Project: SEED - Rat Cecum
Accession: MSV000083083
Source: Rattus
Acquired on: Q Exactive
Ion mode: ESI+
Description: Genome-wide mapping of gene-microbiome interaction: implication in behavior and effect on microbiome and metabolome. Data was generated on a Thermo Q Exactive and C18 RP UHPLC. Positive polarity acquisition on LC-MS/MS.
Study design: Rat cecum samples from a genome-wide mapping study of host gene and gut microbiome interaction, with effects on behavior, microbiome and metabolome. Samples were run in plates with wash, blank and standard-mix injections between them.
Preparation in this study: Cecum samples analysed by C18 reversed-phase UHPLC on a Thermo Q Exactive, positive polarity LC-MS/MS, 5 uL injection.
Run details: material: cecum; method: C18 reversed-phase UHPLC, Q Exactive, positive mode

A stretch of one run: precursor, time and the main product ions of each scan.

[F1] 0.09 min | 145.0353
* (122.0193 100)
* (84.9598 24)
* (121.9663 11)
* (97.0074 10)
* (102.9701 2)

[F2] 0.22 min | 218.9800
* (218.9838 100)
* (190.9887 20)
* (200.9728 14)
* (84.9599 8)
* (172.9780 3)
* (201.9743 3)
* (162.9938 2)
* (84.0809 2)
* (134.9987 2)
* (191.9896 2)
* (182.9610 1)
* (159.0503 1)
* (70.0654 1)
* (153.0097 1)
* (147.1129 1)
* (102.9700 1)

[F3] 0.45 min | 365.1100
* (84.0809 100)
* (70.0653 38)
* (130.0861 30)
* (56.8969 22)

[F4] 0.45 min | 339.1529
* (339.1578 100)
* (84.0814 27)
* (110.0714 12)
* (130.0867 8)
* (97.9894 6)

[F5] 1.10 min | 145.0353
* (122.0192 100)
* (84.9597 25)
* (97.0075 9)
* (121.9662 9)
* (56.9655 4)
* (98.0603 4)
* (102.9706 2)

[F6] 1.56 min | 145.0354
* (122.0193 100)
* (84.9598 26)
* (121.9660 10)
* (97.0076 9)
* (102.9705 7)
* (117.0705 2)

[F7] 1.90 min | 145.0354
* (122.0192 100)
* (84.9598 21)
* (97.0077 11)
* (121.9661 7)
* (102.9704 2)
* (104.0085 2)

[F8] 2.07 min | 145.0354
* (122.0192 100)
* (84.9598 20)
* (121.9662 10)
* (97.0076 8)
* (102.9702 4)

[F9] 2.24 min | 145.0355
* (122.0192 100)
* (84.9598 17)
* (121.9660 12)
* (97.0076 8)
* (104.0088 3)
* (102.9704 3)

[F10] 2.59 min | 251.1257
* (251.1254 100)
* (245.8149 7)
* (173.1001 6)
* (222.9454 6)
* (63.9141 5)
* (242.1471 5)
* (136.0882 5)
* (101.9527 5)
* (69.9481 5)

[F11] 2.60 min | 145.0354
* (122.0192 100)
* (121.9661 16)
* (84.9597 14)
* (97.0077 9)
* (62.9294 3)
* (102.9704 3)
* (104.0087 3)

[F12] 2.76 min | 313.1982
* (313.1959 100)
* (126.0552 23)
* (270.9944 6)

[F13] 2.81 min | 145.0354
* (122.0192 100)
* (121.9663 15)
* (84.9598 14)
* (97.0075 8)
* (62.9294 4)
* (104.0088 3)
* (102.9701 2)
* (78.9972 2)
* (103.9557 2)

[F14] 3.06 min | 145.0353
* (122.0191 100)
* (121.9661 17)
* (84.9598 12)
* (97.0075 7)
* (62.9296 4)
* (104.0087 3)

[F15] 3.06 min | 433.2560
* (433.2589 100)
* (415.2466 42)
* (334.2665 8)
* (273.9218 7)
* (287.1032 6)
* (53.9594 5)

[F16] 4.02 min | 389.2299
* (389.2324 100)
* (353.2460 12)
* (371.2560 11)
* (346.7334 7)
* (80.1119 6)

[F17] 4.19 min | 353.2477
* (353.2497 100)
* (157.1008 11)
* (335.2367 10)
* (211.1484 9)
* (159.1163 8)
* (317.2252 7)
* (105.0701 7)
* (107.0854 7)
* (95.0856 7)
* (171.1170 6)
* (336.1696 6)
* (302.0199 5)
* (225.1649 5)
* (183.1175 5)
* (147.1163 5)
* (342.1677 5)

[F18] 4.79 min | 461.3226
* (461.3265 100)
* (75.0265 74)
* (92.0529 15)
* (444.2914 14)
* (317.2266 14)
* (335.2353 13)
* (426.2834 9)
* (166.1227 6)
* (110.8656 6)

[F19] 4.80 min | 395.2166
* (395.2165 100)
* (62.9822 48)
* (61.2943 3)
* (113.9835 2)
* (105.5482 2)
* (51.4090 2)
* (89.8426 2)

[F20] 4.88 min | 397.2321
* (397.2323 100)
* (62.9822 29)
* (252.7385 2)
* (111.1083 2)

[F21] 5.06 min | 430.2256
* (425.2212 100)
* (80.9481 100)
* (407.2094 53)
* (395.2184 29)
* (389.1983 7)
* (426.2191 6)
* (97.8878 6)
* (170.1154 5)
* (110.1366 5)
* (104.0173 4)
* (82.0689 4)

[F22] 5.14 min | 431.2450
* (431.2463 100)
* (413.2304 37)
* (395.2248 7)
* (369.6870 5)
* (163.0485 5)
* (197.7978 5)
* (75.0266 5)
* (59.0875 4)

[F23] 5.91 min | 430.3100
* (75.0265 100)
* (430.3135 59)
* (92.0527 33)
* (339.2686 11)
* (215.1796 11)
* (321.2574 10)
* (135.1164 6)
* (133.1009 5)
* (201.1631 4)
* (81.0700 4)
* (95.0854 4)
* (149.1326 4)
* (159.1161 4)
* (121.1010 3)
* (161.1323 3)
* (173.1312 3)
* (241.1967 3)
* (268.1729 3)
* (107.0861 3)
* (124.0226 3)
* (152.8545 3)
* (85.0649 3)
* (93.0701 3)
* (50.9446 2)

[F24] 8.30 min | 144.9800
* (121.9661 100)
* (62.9295 21)
* (103.9555 12)
* (144.9821 3)

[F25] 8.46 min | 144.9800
* (121.9661 100)
* (62.9295 19)
* (103.9555 12)
* (144.9821 3)

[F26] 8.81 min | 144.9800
* (121.9661 100)
* (62.9294 20)
* (103.9555 13)
* (144.9821 3)

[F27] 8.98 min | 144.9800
* (121.9661 100)
* (62.9295 18)
* (103.9555 12)
* (144.9821 3)

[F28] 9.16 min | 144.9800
* (121.9661 100)
* (62.9295 20)
* (103.9555 12)
* (144.9822 3)

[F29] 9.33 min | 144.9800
* (121.9661 100)
* (62.9294 21)
* (103.9556 14)
* (144.9822 3)

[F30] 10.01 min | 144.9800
* (121.9661 100)
* (62.9295 14)
* (103.9556 11)

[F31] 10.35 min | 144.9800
* (121.9661 100)
* (62.9294 16)
* (103.9555 11)
* (144.9818 3)

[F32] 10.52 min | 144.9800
* (121.9661 100)
* (62.9294 21)
* (103.9555 11)
* (144.9818 3)

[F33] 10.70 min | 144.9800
* (121.9661 100)
* (62.9294 19)
* (103.9555 12)
* (144.9822 4)

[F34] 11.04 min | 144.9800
* (121.9661 100)
* (62.9295 21)
* (103.9555 12)
* (144.9821 4)

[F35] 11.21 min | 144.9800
* (121.9661 100)
* (62.9294 20)
* (103.9555 12)
* (144.9820 3)

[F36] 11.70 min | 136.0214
* (136.0215 100)
* (109.0760 3)
* (55.0237 2)

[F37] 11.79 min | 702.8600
* (226.9516 100)
* (158.9642 63)
* (90.9767 60)
* (362.9258 10)
* (294.9384 6)

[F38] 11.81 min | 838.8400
* (226.9517 100)
* (158.9642 56)
* (90.9768 46)
* (362.9255 16)
* (430.9142 5)
* (294.9386 4)
* (226.9293 4)
* (624.6085 2)
* (280.7542 2)
* (250.8946 2)
* (135.8804 2)

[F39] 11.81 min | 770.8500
* (226.9516 100)
* (158.9640 56)
* (90.9766 56)
* (362.9276 12)
* (294.9414 4)
* (430.9141 3)
* (500.4132 2)
* (60.0378 2)

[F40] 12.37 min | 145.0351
* (122.0192 100)
* (121.9661 11)
* (84.9597 11)
* (97.0076 8)
* (104.0084 3)
* (102.9704 3)
